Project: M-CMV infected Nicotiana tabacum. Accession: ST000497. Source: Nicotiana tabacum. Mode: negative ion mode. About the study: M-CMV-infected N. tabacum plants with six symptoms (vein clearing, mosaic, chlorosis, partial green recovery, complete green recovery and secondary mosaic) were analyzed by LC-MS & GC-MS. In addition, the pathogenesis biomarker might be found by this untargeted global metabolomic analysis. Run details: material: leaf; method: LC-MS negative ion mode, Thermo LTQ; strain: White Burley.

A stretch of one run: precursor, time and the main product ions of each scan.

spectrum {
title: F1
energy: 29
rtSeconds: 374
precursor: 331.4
313.3 (100.0); 314.2 (23.8); 331.3 (28.1)
}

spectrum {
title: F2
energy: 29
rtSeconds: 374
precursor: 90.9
70.9 (1.5); 71.9 (0.1); 88.9 (2.1); 90.7 (100.0)
}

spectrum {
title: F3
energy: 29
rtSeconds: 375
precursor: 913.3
255.2 (4.3); 277.3 (24.2); 287.0 (3.1); 300.8 (2.5); 305.2 (4.0); 361.2 (3.0); 379.2 (100.0); 396.7 (5.0); 397.3 (46.3); 415.3 (9.5);
543.5 (2.6); 565.3 (3.0); 633.3 (6.4); 634.7 (12.6); 635.3 (72.0); 653.3 (29.0); 657.0 (89.0); 675.2 (27.4)
}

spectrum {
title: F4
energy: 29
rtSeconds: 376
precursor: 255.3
114.9 (0.8); 167.0 (0.8); 171.2 (1.4); 193.2 (1.3); 210.1 (3.0); 211.0 (7.4); 211.9 (1.8); 237.1 (18.4); 238.2 (2.7); 255.1 (100.0)
}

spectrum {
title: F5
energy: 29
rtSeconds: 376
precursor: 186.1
89.9 (18.2); 90.8 (21.7); 91.9 (23.1); 92.9 (19.1); 115.8 (15.2); 121.8 (13.8); 122.9 (15.1); 123.8 (48.8); 124.9 (19.5); 134.9 (11.4);
145.9 (12.0); 147.0 (48.4); 147.9 (49.7); 148.9 (14.5); 154.9 (13.7); 166.1 (34.6); 166.9 (100.0); 167.9 (41.7)
}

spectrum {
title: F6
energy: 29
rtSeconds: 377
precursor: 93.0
91.9 (6.1); 92.8 (100.0)
}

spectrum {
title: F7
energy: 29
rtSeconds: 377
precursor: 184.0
88.9 (38.8); 89.8 (23.0); 90.8 (14.9); 91.8 (11.3); 115.9 (11.4); 120.9 (34.8); 123.1 (10.8); 131.8 (14.1); 138.9 (27.6); 140.0 (14.8);
141.0 (13.8); 144.9 (12.2); 145.9 (28.0); 146.9 (27.7); 152.7 (12.4); 163.8 (12.4); 164.9 (44.7); 165.9 (100.0)
}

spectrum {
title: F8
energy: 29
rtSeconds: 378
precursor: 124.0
59.8 (8.2); 61.8 (100.0); 79.6 (62.5); 90.7 (18.6); 91.9 (10.4); 92.8 (5.5); 103.8 (14.6); 104.6 (40.4); 105.9 (7.0); 123.7 (71.6)
}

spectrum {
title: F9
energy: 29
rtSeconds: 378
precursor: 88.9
87.8 (12.6); 88.7 (100.0)
}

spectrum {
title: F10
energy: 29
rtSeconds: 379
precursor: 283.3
93.1 (10.9); 169.0 (10.5); 181.1 (6.1); 188.7 (6.2); 191.9 (7.2); 198.1 (6.0); 199.3 (7.6); 222.6 (6.5); 233.2 (6.1); 236.5 (9.9);
238.5 (24.3); 239.2 (13.9); 250.2 (12.8); 251.2 (7.3); 265.1 (100.0); 266.2 (10.0); 267.0 (9.3); 283.2 (47.4)
}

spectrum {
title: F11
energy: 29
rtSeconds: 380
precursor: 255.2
127.1 (1.9); 150.9 (1.7); 155.3 (1.2); 163.2 (1.3); 169.9 (1.8); 183.2 (1.2); 186.8 (2.5); 194.3 (3.0); 195.1 (5.9); 211.0 (7.7);
212.0 (1.2); 214.1 (1.2); 223.3 (4.3); 235.2 (2.7); 236.0 (6.2); 237.1 (29.6); 238.3 (6.7); 255.2 (100.0)
}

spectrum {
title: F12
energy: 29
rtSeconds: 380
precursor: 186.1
91.0 (21.8); 91.9 (25.2); 92.8 (14.1); 115.9 (15.5); 116.8 (14.8); 121.8 (13.3); 123.0 (16.3); 123.9 (52.0); 125.0 (22.3); 140.9 (13.0);
145.9 (13.0); 146.9 (33.5); 147.9 (52.8); 148.8 (10.1); 154.9 (10.0); 165.8 (27.3); 166.8 (100.0); 167.9 (48.8)
}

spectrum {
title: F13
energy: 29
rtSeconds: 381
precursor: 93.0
60.8 (1.1); 73.9 (0.4); 92.8 (100.0)
}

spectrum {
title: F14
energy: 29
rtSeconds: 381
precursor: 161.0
58.8 (15.4); 70.7 (10.8); 72.7 (36.5); 82.9 (13.1); 86.8 (8.9); 88.9 (39.5); 96.8 (30.2); 98.8 (16.6); 100.8 (39.1); 112.9 (29.7);
114.9 (10.3); 116.0 (14.8); 116.9 (86.5); 130.0 (9.0); 130.9 (100.0); 132.8 (80.7); 142.8 (32.7); 160.9 (33.3)
}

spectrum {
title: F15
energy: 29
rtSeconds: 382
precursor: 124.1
59.7 (3.0); 61.6 (100.0); 79.6 (95.7); 90.8 (10.3); 91.9 (4.6); 92.9 (8.4); 103.8 (14.1); 104.9 (47.9); 106.0 (5.5); 123.8 (62.3)
}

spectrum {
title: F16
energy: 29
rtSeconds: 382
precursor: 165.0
60.8 (12.4); 73.9 (26.5); 74.7 (23.1); 92.8 (26.3); 100.8 (16.1); 101.9 (34.2); 102.9 (14.6); 118.9 (11.2); 120.9 (39.0); 131.8 (12.7);
132.9 (39.6); 133.8 (11.9); 136.0 (32.5); 136.9 (100.0); 146.9 (24.2); 149.0 (47.8); 149.9 (11.8); 164.9 (25.1)
}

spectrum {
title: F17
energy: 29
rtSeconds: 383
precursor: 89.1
88.0 (15.6); 88.8 (100.0)
}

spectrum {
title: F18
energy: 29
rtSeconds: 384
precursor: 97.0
52.7 (2.8); 96.8 (100.0)
}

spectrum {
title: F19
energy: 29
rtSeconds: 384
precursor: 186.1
89.9 (8.8); 90.9 (17.5); 91.9 (24.9); 92.9 (20.1); 115.9 (14.7); 116.9 (10.1); 121.9 (14.3); 124.0 (44.8); 124.9 (34.3); 134.8 (11.5);
140.9 (29.4); 146.2 (9.7); 146.9 (43.5); 148.1 (36.7); 149.1 (12.9); 165.9 (32.5); 167.0 (100.0); 168.1 (55.5)
}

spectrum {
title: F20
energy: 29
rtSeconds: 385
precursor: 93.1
71.9 (0.1); 92.8 (100.0)
}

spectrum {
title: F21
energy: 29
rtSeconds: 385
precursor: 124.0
60.0 (4.0); 61.7 (100.0); 78.4 (4.0); 79.7 (79.4); 90.9 (4.5); 91.8 (8.1); 93.0 (9.1); 103.9 (10.8); 104.9 (30.9); 105.8 (5.7);
123.9 (49.0)
}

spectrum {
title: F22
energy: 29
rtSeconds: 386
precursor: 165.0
73.8 (40.9); 74.8 (28.9); 75.9 (14.2); 86.7 (18.2); 92.8 (22.9); 100.9 (28.0); 101.9 (98.3); 102.8 (19.1); 119.0 (14.5); 120.8 (60.3);
131.9 (17.0); 132.9 (50.6); 133.9 (16.6); 136.0 (56.0); 137.0 (100.0); 146.9 (33.3); 149.0 (71.1); 165.0 (32.0)
}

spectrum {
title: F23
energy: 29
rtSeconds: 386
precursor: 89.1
70.9 (1.0); 74.9 (0.4); 88.8 (100.0)
}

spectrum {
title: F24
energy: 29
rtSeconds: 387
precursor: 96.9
52.7 (2.7); 96.9 (100.0)
}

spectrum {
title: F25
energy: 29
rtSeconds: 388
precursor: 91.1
70.9 (0.4); 88.8 (1.1); 90.8 (100.0)
}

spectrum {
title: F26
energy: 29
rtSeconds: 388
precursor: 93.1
72.0 (0.1); 92.8 (100.0)
}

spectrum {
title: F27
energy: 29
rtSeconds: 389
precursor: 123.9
59.9 (4.8); 61.7 (100.0); 79.2 (24.0); 79.8 (54.7); 91.9 (6.0); 92.9 (3.5); 103.8 (18.7); 104.7 (33.5); 105.8 (4.8); 123.9 (56.0)
}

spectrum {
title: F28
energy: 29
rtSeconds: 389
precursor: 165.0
73.7 (18.9); 74.8 (21.9); 92.8 (16.8); 100.7 (9.3); 101.8 (63.2); 102.9 (18.5); 119.0 (11.2); 120.9 (36.0); 132.0 (11.4); 132.9 (34.5);
133.9 (9.4); 135.1 (11.0); 135.8 (29.1); 136.8 (100.0); 147.0 (23.0); 148.9 (56.6); 150.0 (9.6); 165.1 (28.2)
}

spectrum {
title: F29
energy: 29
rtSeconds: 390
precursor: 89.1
70.8 (1.2); 88.8 (100.0)
}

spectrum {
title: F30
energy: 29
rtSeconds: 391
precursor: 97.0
52.7 (2.1); 96.7 (100.0)
}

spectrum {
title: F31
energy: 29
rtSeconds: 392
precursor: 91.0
89.9 (16.2); 90.7 (100.0)
}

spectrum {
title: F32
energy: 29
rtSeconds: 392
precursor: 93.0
65.1 (0.1); 72.9 (0.3); 92.7 (100.0)
}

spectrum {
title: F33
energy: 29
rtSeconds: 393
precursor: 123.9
59.8 (3.9); 61.7 (100.0); 79.6 (85.6); 91.6 (9.8); 92.8 (4.0); 104.0 (8.7); 104.8 (23.0); 105.9 (2.6); 123.8 (29.6)
}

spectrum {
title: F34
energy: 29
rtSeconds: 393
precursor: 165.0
73.8 (25.8); 74.9 (17.5); 75.7 (6.9); 92.9 (7.3); 100.9 (16.5); 101.8 (91.7); 102.9 (12.9); 120.0 (9.1); 120.9 (46.7); 132.9 (29.1);
134.0 (8.2); 134.9 (7.5); 136.0 (27.3); 136.8 (100.0); 145.4 (9.2); 146.9 (18.3); 148.9 (42.7); 164.9 (23.8)
}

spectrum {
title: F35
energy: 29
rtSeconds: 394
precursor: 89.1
87.7 (8.0); 88.7 (100.0)
}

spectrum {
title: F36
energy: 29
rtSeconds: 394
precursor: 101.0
72.7 (1.0); 81.9 (2.5); 82.9 (1.1); 100.9 (100.0)
}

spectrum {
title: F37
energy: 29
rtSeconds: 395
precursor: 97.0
52.7 (3.1); 96.7 (100.0)
}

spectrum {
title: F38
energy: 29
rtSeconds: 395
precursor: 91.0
89.1 (0.8); 90.7 (100.0)
}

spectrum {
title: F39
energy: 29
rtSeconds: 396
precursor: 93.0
74.9 (0.1); 92.8 (100.0)
}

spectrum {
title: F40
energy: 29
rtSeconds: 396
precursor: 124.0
61.7 (100.0); 78.6 (5.0); 79.7 (70.8); 91.8 (5.0); 92.7 (3.0); 103.9 (6.1); 104.9 (19.2); 105.9 (3.0); 123.9 (40.3)
}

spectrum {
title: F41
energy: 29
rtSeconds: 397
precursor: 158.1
97.1 (0.5); 111.9 (2.3); 112.9 (2.2); 114.9 (0.8); 138.9 (1.0); 140.0 (0.5); 140.9 (0.8); 158.0 (100.0)
}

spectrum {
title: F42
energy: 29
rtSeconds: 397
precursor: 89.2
74.9 (0.3); 88.8 (100.0)
}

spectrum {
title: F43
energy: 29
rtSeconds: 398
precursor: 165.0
74.0 (23.3); 74.9 (17.6); 92.9 (10.4); 100.9 (14.9); 101.7 (89.8); 102.9 (12.8); 117.9 (15.0); 118.8 (11.8); 120.8 (58.3); 131.8 (9.2);
132.9 (27.7); 134.9 (15.2); 135.8 (16.8); 136.7 (100.0); 146.1 (8.8); 147.0 (17.8); 148.9 (54.7); 165.1 (24.3)
}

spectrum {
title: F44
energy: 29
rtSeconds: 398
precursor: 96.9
52.7 (3.8); 96.8 (100.0)
}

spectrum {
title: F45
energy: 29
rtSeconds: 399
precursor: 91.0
72.9 (0.1); 88.9 (0.6); 90.7 (100.0)
}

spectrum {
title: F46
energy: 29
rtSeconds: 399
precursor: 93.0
90.9 (0.2); 92.8 (100.0)
}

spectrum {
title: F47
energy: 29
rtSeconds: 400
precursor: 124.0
59.8 (2.4); 61.7 (100.0); 79.6 (81.0); 91.2 (2.2); 91.9 (3.0); 93.0 (5.5); 103.9 (3.2); 104.9 (10.9); 105.9 (3.1); 123.8 (35.0)
}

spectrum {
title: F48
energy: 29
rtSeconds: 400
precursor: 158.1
111.9 (1.3); 112.8 (2.2); 113.9 (0.5); 139.0 (0.9); 141.0 (0.6); 158.0 (100.0)
}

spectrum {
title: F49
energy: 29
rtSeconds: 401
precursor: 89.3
88.7 (100.0)
}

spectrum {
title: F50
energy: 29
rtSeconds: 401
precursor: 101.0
72.9 (0.9); 73.9 (0.3); 74.9 (0.1); 81.8 (2.9); 100.8 (100.0)
}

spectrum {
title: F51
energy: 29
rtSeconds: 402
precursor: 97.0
52.7 (3.7); 96.7 (100.0)
}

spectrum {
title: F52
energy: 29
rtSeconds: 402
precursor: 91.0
73.1 (0.1); 90.7 (100.0)
}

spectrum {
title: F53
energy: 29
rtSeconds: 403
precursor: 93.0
73.9 (0.6); 92.9 (100.0)
}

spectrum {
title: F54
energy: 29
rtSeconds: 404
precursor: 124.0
60.8 (2.1); 61.7 (100.0); 79.1 (21.7); 79.8 (60.9); 91.8 (3.7); 103.7 (4.5); 104.9 (11.1); 123.9 (31.7)
}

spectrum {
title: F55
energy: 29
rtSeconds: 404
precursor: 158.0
96.9 (0.5); 111.8 (1.4); 112.8 (1.6); 113.9 (0.8); 114.9 (0.7); 139.1 (1.0); 158.1 (100.0)
}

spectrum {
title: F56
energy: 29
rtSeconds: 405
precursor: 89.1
70.9 (0.6); 88.7 (100.0)
}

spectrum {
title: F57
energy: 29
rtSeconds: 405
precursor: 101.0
67.9 (0.1); 72.8 (1.3); 81.8 (2.8); 100.8 (100.0)
}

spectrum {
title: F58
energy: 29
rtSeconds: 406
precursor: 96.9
52.8 (2.1); 96.8 (100.0)
}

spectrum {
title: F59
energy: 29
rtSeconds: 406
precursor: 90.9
59.0 (0.1); 71.9 (0.1); 76.9 (0.1); 89.0 (0.9); 90.7 (100.0)
}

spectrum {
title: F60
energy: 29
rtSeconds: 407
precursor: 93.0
61.9 (0.1); 72.9 (0.3); 73.9 (1.4); 92.8 (100.0)
}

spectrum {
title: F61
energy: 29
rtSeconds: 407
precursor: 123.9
61.7 (100.0); 79.1 (23.6); 79.8 (58.5); 91.8 (2.7); 103.8 (5.4); 104.8 (11.6); 123.7 (32.2)
}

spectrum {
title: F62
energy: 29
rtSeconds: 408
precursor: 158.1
111.7 (1.3); 112.9 (1.4); 130.0 (0.5); 139.0 (1.4); 140.0 (0.5); 158.0 (100.0)
}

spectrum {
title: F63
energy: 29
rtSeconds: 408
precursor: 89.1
75.9 (0.2); 88.7 (100.0)
}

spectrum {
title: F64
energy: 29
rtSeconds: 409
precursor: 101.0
72.8 (1.5); 81.8 (2.6); 100.9 (100.0)
}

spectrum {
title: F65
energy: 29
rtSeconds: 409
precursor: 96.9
52.6 (2.8); 96.6 (100.0)
}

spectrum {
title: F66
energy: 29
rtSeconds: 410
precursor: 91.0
70.9 (0.2); 90.8 (100.0)
}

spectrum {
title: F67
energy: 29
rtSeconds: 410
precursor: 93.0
59.9 (0.3); 92.8 (100.0)
}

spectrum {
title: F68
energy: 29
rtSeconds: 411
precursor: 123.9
61.7 (100.0); 78.4 (5.7); 79.7 (76.9); 91.7 (3.2); 103.9 (5.2); 105.0 (9.1); 105.8 (2.9); 124.0 (45.6)
}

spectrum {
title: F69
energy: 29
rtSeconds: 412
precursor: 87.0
85.7 (9.6); 86.7 (100.0)
}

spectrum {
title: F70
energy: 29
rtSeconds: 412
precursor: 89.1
74.9 (0.2); 88.8 (100.0)
}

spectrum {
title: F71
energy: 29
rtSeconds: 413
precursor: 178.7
88.8 (2.9); 118.7 (3.5); 134.8 (100.0); 142.8 (5.3); 150.1 (2.4); 160.9 (22.4); 178.9 (2.1)
}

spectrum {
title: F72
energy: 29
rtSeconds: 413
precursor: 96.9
52.7 (3.4); 96.9 (100.0)
}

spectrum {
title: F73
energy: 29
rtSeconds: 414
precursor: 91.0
90.7 (100.0)
}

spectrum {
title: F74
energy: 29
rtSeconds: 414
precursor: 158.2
111.0 (0.7); 111.8 (1.2); 128.9 (0.7); 139.0 (1.2); 141.1 (0.6); 158.0 (100.0)
}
